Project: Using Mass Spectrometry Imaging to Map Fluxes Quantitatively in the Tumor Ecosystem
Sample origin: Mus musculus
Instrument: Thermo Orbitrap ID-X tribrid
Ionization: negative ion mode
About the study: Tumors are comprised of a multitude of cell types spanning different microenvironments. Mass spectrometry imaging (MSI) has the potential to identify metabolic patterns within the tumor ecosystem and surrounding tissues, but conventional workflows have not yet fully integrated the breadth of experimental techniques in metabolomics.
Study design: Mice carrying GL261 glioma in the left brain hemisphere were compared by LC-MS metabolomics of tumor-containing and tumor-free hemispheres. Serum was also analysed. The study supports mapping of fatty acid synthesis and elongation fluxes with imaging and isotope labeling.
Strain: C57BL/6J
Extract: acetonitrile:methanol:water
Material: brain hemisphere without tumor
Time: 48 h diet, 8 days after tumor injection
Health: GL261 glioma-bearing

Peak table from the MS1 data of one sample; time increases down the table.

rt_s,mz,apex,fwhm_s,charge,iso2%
866,117.929,5.2e3,12,-,-
866,154.947,4.3e3,10,-,-
866,245.879,3.9e3,16,-,-
866,75.962,3.3e3,12,-,-
866,116.959,3.3e3,28,-,-
866,232.925,1.4e3,16,-,-
868,85.029,4.2e3,14,-,-
868,272.884,1.8e3,12,-,-
868,403.832,1.4e3,20,-,-
868,307.891,1.3e3,95,-,-
870,91.040,4.8e3,8,-,-
870,88.988,2.3e3,20,-,-
870,94.030,1.7e3,54,-,-
870,111.009,1.7e3,75,-,-
872,105.936,8.5e3,10,-,-
872,142.051,2.1e3,48,-,-
872,127.897,2.0e3,18,-,-
874,87.009,7.0e3,18,-,-
874,107.934,4.1e3,20,-,-
874,148.040,3.0e3,38,-,-
874,135.045,2.7e3,101,-,-
874,94.001,2.3e3,80,-,-
874,74.991,2.2e3,46,-,-
874,171.103,1.5e3,22,-,-
874,78.967,1.3e3,42,-,-
876,125.900,4.2e3,18,-,-
876,157.949,3.9e3,95,-,-
876,124.040,3.1e3,12,-,-
876,216.922,2.4e3,22,-,-
878,194.906,6.5e3,10,-,-
878,113.036,1.7e3,109,-,-
880,75.962,3.4e3,16,-,-
880,129.056,1.9e3,38,-,-
882,121.041,4.0e3,38,-,-
882,160.949,2.5e3,20,-,-
882,93.009,2.4e3,26,-,-
882,494.844,1.9e3,40,-,-
882,86.025,1.4e3,22,-,-
884,89.024,1.7e4,6,-,-
884,99.926,1.9e3,18,-,-
884,114.936,1.8e3,22,-,-
886,90.971,7.2e3,22,-,-
886,75.009,3.3e3,18,-,-
886,80.965,2.7e3,36,-,-
886,195.906,2.6e3,12,-,-
888,95.980,8.3e3,12,-,-
888,83.025,6.7e3,24,-,-
888,87.009,6.3e3,14,-,-
888,93.019,6.3e3,22,-,-
888,74.025,2.9e3,26,-,-
888,82.030,2.2e3,101,-,-
888,94.001,1.7e3,8,-,-
888,116.934,1.2e3,12,-,-
890,105.936,9.3e3,10,-,-
890,120.972,2.5e3,24,-,-
890,115.040,2.5e3,57,-,-
890,549.849,2.1e3,22,-,-
890,216.922,1.7e3,16,-,-
892,75.962,4.6e3,24,-,-
892,121.029,3.7e3,46,-,-
892,572.824,2.9e3,79,-,-
892,117.019,2.3e3,24,-,-
892,127.897,2.0e3,22,-,-
892,77.970,1.9e3,61,-,-
892,86.025,1.8e3,26,-,-
894,274.882,1.0e4,53,-,-
894,166.054,7.6e3,26,-,-
894,93.019,6.6e3,10,-,-
894,176.961,6.3e3,40,-,-
894,133.014,6.3e3,16,-,-
894,144.975,5.9e3,26,-,-
894,396.861,5.4e3,125,-,-
894,173.496,5.2e3,58,-,-
894,92.025,4.4e3,14,-,-
894,99.020,3.8e3,50,-,-
894,118.009,2.3e3,14,-,-
894,100.040,1.7e3,16,-,-
896,195.906,4.2e3,10,-,-
896,372.890,2.8e3,125,-,-
896,272.883,2.6e3,10,-,-
896,216.922,2.1e3,12,-,-
896,130.051,1.6e3,80,-,-
896,549.856,1.4e3,12,-,-
898,116.072,2.5e3,44,-,-
898,96.009,2.2e3,53,-,-
898,395.873,1.5e3,18,-,-
900,116.927,4.0e3,20,-,-
900,117.929,3.9e3,12,-,-
900,116.959,2.5e3,24,-,-
900,113.024,1.4e3,20,-,-
902,374.879,1.4e4,125,-,-
902,87.009,6.3e3,14,-,-
902,107.934,5.2e3,24,-,-
902,85.030,4.3e3,45,-,-
902,158.950,4.3e3,49,-,-
902,172.958,3.0e3,41,-,-
902,88.988,2.7e3,42,-,-
902,394.872,2.5e3,32,-,-
902,352.925,2.2e3,53,-,-
902,142.051,1.9e3,10,-,-
902,87.003,1.8e3,36,-,-
904,134.047,5.2e3,48,-,-
904,350.914,3.8e3,38,-,-
904,74.025,2.7e3,20,-,-
904,483.848,1.3e3,16,-,-
906,138.935,4.0e3,58,-,-
906,96.960,3.1e3,49,-,-
906,200.953,2.5e3,20,-,-
906,127.015,1.9e3,60,-,-
906,571.831,1.8e3,29,-,-
908,176.961,7.4e3,14,-,-
908,178.051,4.1e3,51,-,-
908,171.103,1.9e3,51,-,-
909,191.020,1.7e4,30,-,-
909,105.936,1.3e4,53,-,-
909,98.025,5.7e3,39,-,-
909,125.900,5.3e3,39,-,-
909,350.914,4.9e3,8,-,-
909,216.922,2.5e3,16,-,-
909,160.949,2.4e3,39,-,-
909,114.936,2.2e3,37,-,-
909,116.035,2.2e3,24,-,-
909,549.850,2.0e3,49,-,-
909,129.056,2.0e3,53,-,-
909,94.001,2.0e3,14,-,-
911,101.024,2.1e4,409,-,-
911,548.867,1.4e4,117,-,-
911,88.040,7.7e3,20,-,-
911,93.019,5.7e3,14,-,-
911,294.890,5.3e3,117,-,-
911,75.962,3.8e3,28,-,-
911,87.003,2.5e3,41,-,-
911,162.982,2.3e3,18,-,-
911,100.040,1.9e3,18,-,-
915,94.993,2.5e4,12,-,-
915,83.025,6.0e3,8,-,-
915,92.025,5.1e3,20,-,-
915,125.899,4.0e3,57,-,-
915,770.762,1.4e3,45,-,-
917,75.009,3.3e3,16,-,-
917,80.965,3.3e3,27,-,-
917,120.972,2.3e3,28,-,-
917,162.982,1.9e3,8,-,-
917,131.035,1.6e3,71,-,-
919,87.009,6.2e3,14,-,-
919,105.044,2.2e3,27,-,-
919,109.041,2.0e3,41,-,-
919,86.025,1.7e3,18,-,-
919,117.019,1.7e3,18,-,-
919,102.020,1.5e3,22,-,-
921,526.885,1.2e4,115,-,-
921,166.054,8.6e3,35,-,-
921,99.926,5.1e3,8,-,-
921,99.020,4.2e3,18,-,-
921,195.906,3.8e3,8,-,-
921,117.929,3.6e3,12,-,-
921,272.883,2.3e3,8,-,-
921,200.953,2.2e3,16,-,-
921,87.045,2.0e3,28,-,-
921,127.897,1.9e3,18,-,-
921,116.072,1.7e3,8,-,-
921,111.020,1.6e3,16,-,-
921,659.815,1.4e3,57,-,-
923,350.913,4.7e3,10,-,-
923,216.922,3.4e3,16,-,-
923,350.910,2.4e3,45,-,-
923,272.924,1.9e3,61,-,-
927,90.971,6.7e3,37,-,-
927,130.087,4.1e3,71,-,-
927,96.960,3.6e3,39,-,-
927,88.988,2.2e3,16,-,-
927,724.831,2.0e3,67,-,-
927,77.970,1.6e3,31,-,-
927,559.857,1.4e3,81,-,-
927,648.823,1.3e3,47,-,-
929,92.025,4.5e3,8,-,-
929,121.041,3.4e3,12,-,-
929,166.957,2.5e3,10,-,-
929,94.001,2.0e3,18,-,-
929,143.035,1.3e3,26,-,-
929,582.820,1.3e3,18,-,-
931,121.029,3.4e3,28,-,-
931,172.958,2.3e3,12,-,-
933,133.014,7.5e3,18,-,-
933,144.975,6.4e3,34,-,-
933,107.934,4.8e3,16,-,-
933,158.950,4.0e3,20,-,-
933,74.025,3.2e3,31,-,-
933,142.051,2.5e3,12,-,-
933,88.988,2.3e3,14,-,-
933,100.040,2.2e3,20,-,-
933,116.035,2.1e3,12,-,-
933,483.849,1.5e3,14,-,-
937,130.051,1.4e3,18,-,-
939,93.019,5.7e3,8,-,-
939,166.957,2.4e3,14,-,-
939,86.025,1.7e3,14,-,-
941,83.025,6.5e3,10,-,-
941,75.009,4.6e3,32,-,-
941,138.935,4.1e3,43,-,-
